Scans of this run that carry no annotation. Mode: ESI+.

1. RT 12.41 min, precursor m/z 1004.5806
- 81.0705|44
- 95.0861|40
- 244.2272|114
- 266.2842|239
- 284.2946|232
- 303.3349|38
- 492.4784|98
- 510.4445|33
- 510.4882|1000
- 528.4988|426

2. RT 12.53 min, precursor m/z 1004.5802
- 233.0656|34
- 244.2278|120
- 266.2842|244
- 284.2949|277
- 303.3368|33
- 492.4796|75
- 510.4885|1000
- 528.4988|433

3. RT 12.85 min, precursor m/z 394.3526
- 88.9424|52
- 105.0704|154
- 166.9093|50
- 170.1278|56
- 184.1003|73
- 211.0874|66
- 218.8541|249
- 303.3428|250
- 394.3480|1000

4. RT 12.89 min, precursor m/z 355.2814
- 73.0475|101
- 91.0580|1000
- 93.0372|32
- 114.0738|385
- 266.9994|41
- 268.9785|192
- 285.0098|856
- 303.0204|413
- 326.0363|45
- 355.2820|803

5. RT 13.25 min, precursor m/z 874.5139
- 71.0862|36
- 95.0861|35
- 99.0811|46
- 121.1013|44
- 139.1118|86
- 151.1118|65
- 165.1275|120
- 193.1228|38
- 221.1538|43
- 259.2056|52
- 277.2164|1000
- 295.2275|71
- 303.3399|45
- 379.2482|223
- 425.2539|39
- 471.2585|75
- 655.4556|48
- 673.4655|72

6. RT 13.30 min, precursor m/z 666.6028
- 153.0039|46
- 155.0191|176
- 171.0140|1000
- 178.0351|56
- 194.0301|215
- 212.0410|40
- 311.2954|31
- 391.3060|266
- 407.3005|48
- 414.3224|37
- 643.5873|260

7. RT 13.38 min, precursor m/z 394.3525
- 54.9105|228
- 59.9395|213
- 95.0922|243
- 97.0198|256
- 133.0658|258
- 162.1297|250
- 251.8981|289
- 303.3275|1000
- 303.3498|845
- 352.3894|269

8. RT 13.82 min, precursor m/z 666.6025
- 153.0034|51
- 155.0191|199
- 171.0141|1000
- 178.0351|79
- 194.0301|170
- 212.0408|38
- 303.3362|58
- 391.3059|232
- 407.3012|45
- 414.3232|40
- 643.5878|194

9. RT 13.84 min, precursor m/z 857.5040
- 303.3366|197
- 313.2722|40
- 319.2245|399
- 353.2674|35
- 375.2502|53
- 393.2611|152
- 455.7152|30
- 631.4907|1000
- 814.6055|31
- 857.5063|118

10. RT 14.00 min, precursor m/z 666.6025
- 155.0190|188
- 171.0140|1000
- 178.0350|67
- 194.0300|209
- 212.0405|36
- 391.3059|255
- 407.3013|47
- 414.3223|34
- 643.5869|229

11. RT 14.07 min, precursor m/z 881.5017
- 136.0043|56
- 221.1613|56
- 270.9868|143
- 303.3397|156
- 316.7076|61
- 329.0277|217
- 343.2216|63
- 358.4430|59
- 445.0139|60
- 490.9004|56
- 583.2518|537
- 625.2620|146
- 700.1868|65
- 733.4400|66
- 775.0670|58
- 835.5558|67
- 859.8636|56
- 881.5017|1000

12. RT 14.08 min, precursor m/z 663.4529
- 57.0707|64
- 303.3405|72
- 327.0783|163
- 383.1408|443
- 439.2032|589
- 495.2658|1000
- 551.3285|521
- 607.3912|357
- 663.4539|92

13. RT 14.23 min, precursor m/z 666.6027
- 153.0037|45
- 155.0191|256
- 171.0140|1000
- 178.0347|66
- 194.0301|200
- 212.0404|50
- 303.3338|101
- 391.3059|312
- 407.2995|37
- 414.3221|65
- 643.5873|269

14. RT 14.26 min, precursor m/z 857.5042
- 303.3424|59
- 313.2744|45
- 319.2246|378
- 353.2660|47
- 375.2505|48
- 393.2618|144
- 619.2748|41
- 631.4905|1000
- 857.5024|65

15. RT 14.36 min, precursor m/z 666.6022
- 153.0037|41
- 155.0191|203
- 171.0141|1000
- 178.0354|68
- 194.0302|186
- 391.3059|224
- 407.3016|43
- 414.3223|38
- 643.5874|194

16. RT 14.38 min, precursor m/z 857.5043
- 303.3368|51
- 313.2737|51
- 319.2240|375
- 353.2658|32
- 375.2498|42
- 393.2615|157
- 619.2754|52
- 631.4316|40
- 631.4913|1000
- 857.5025|90

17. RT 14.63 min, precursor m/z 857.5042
- 98.0125|31
- 224.7381|39
- 244.8962|33
- 282.0104|32
- 303.3303|49
- 303.3465|43
- 313.2739|36
- 319.2246|306
- 353.2684|48
- 375.2505|65
- 393.2596|150
- 462.7041|32
- 540.5734|32
- 619.2753|34
- 631.4316|64
- 631.4905|1000
- 808.7927|32
- 857.5029|37

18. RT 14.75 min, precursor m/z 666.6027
- 155.0191|193
- 171.0140|1000
- 178.0356|54
- 194.0300|165
- 391.3056|189
- 407.3015|41
- 643.5870|198

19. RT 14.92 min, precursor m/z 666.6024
- 153.0032|52
- 155.0190|214
- 171.0139|1000
- 178.0348|71
- 194.0299|206
- 212.0402|31
- 391.3058|209
- 407.3009|35
- 414.3210|42
- 643.5865|203

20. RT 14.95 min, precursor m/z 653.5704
- 155.0190|77
- 166.9450|41
- 169.0352|201
- 171.0139|288
- 174.1112|44
- 185.0295|702
- 185.8083|36
- 195.2439|40
- 221.9799|46
- 236.2738|39
- 303.3367|68
- 504.5144|43
- 653.5717|1000

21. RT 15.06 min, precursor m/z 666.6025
- 153.0038|52
- 155.0191|238
- 171.0140|1000
- 178.0353|64
- 194.0300|200
- 212.0408|32
- 303.3344|73
- 391.3059|296
- 407.3008|40
- 414.3219|38
- 643.5873|250

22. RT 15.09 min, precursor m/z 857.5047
- 100.1124|34
- 125.0087|36
- 303.3370|85
- 313.2738|79
- 319.2245|378
- 353.2653|41
- 375.2498|42
- 393.2621|121
- 585.3176|36
- 631.4911|1000
- 745.2458|35
- 857.5065|47

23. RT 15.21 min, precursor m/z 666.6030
- 153.0039|41
- 155.0192|230
- 171.0141|1000
- 178.0353|66
- 194.0301|194
- 391.3062|248
- 407.3010|57
- 414.3225|51
- 643.5878|187

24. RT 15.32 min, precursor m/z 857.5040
- 219.8505|55
- 303.3468|36
- 313.2736|60
- 319.2243|379
- 353.2664|31
- 375.2507|77
- 393.2609|140
- 619.2756|39
- 631.4905|1000
- 857.5026|43

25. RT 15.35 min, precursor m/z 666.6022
- 153.0036|41
- 155.0191|221
- 171.0141|1000
- 178.0351|59
- 194.0302|207
- 303.3435|123
- 391.3058|260
- 407.3008|42
- 414.3204|45
- 643.5875|244

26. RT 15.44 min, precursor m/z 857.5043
- 303.3371|175
- 313.2747|42
- 319.2247|318
- 353.2670|37
- 375.2516|31
- 393.2614|147
- 619.2763|40
- 631.4908|1000
- 857.5036|64

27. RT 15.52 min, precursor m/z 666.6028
- 153.0034|44
- 155.0191|213
- 171.0140|1000
- 178.0349|70
- 194.0300|209
- 212.0400|31
- 391.3062|171
- 414.3227|41
- 643.5870|191

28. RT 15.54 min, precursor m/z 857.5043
- 217.9477|42
- 303.3271|33
- 303.3481|36
- 313.2732|41
- 319.2245|326
- 375.2502|49
- 393.2611|141
- 579.2806|34
- 631.4907|1000
- 857.5048|68

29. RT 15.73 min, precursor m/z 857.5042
- 313.2740|35
- 319.2245|380
- 375.2509|41
- 393.2610|150
- 619.2761|31
- 631.4908|1000
- 857.5062|71

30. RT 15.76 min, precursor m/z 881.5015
- 88.9772|40
- 198.9650|49
- 199.1249|41
- 243.8356|44
- 258.9709|42
- 270.9860|122
- 303.3361|434
- 329.0279|324
- 343.2236|63
- 454.9279|43
- 527.3751|43
- 549.0188|43
- 583.2523|688
- 584.2551|70
- 585.2516|95
- 625.2605|147
- 718.4086|43
- 881.5005|1000

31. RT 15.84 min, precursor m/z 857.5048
- 313.2731|46
- 319.2244|389
- 353.2668|38
- 375.2506|47
- 393.2610|140
- 579.2808|32
- 619.2752|44
- 631.4907|1000
- 857.5063|91

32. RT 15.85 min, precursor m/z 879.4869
- 270.9859|181
- 288.9968|48
- 301.2122|34
- 303.3434|108
- 329.0279|291
- 341.2069|159
- 583.2526|792
- 623.2469|128
- 879.4877|1000

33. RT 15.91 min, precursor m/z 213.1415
- 129.0481|78
- 131.0274|25
- 145.0430|153
- 147.0219|8
- 162.9926|7
- 179.1000|36
- 195.1314|142
- 197.1106|64
- 213.1415|1000

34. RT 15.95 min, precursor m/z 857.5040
- 303.3327|45
- 319.2245|403
- 353.2674|33
- 375.2506|51
- 393.2613|131
- 619.2763|41
- 631.4907|1000
- 857.5054|72

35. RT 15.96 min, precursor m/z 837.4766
- 93.0502|40
- 198.9648|43
- 223.0231|45
- 270.9856|195
- 288.9965|60
- 299.1958|53
- 301.2114|59
- 303.3297|53
- 303.3474|44
- 313.2741|75
- 314.2780|74
- 329.0277|295
- 345.8517|31
- 478.9185|31
- 581.2361|348
- 583.2527|579
- 611.4645|30
- 837.4768|1000

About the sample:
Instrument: Orbitrap QExactive HF
Run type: blank
Project: DOM Interlab-LCMS 2021 - lab15
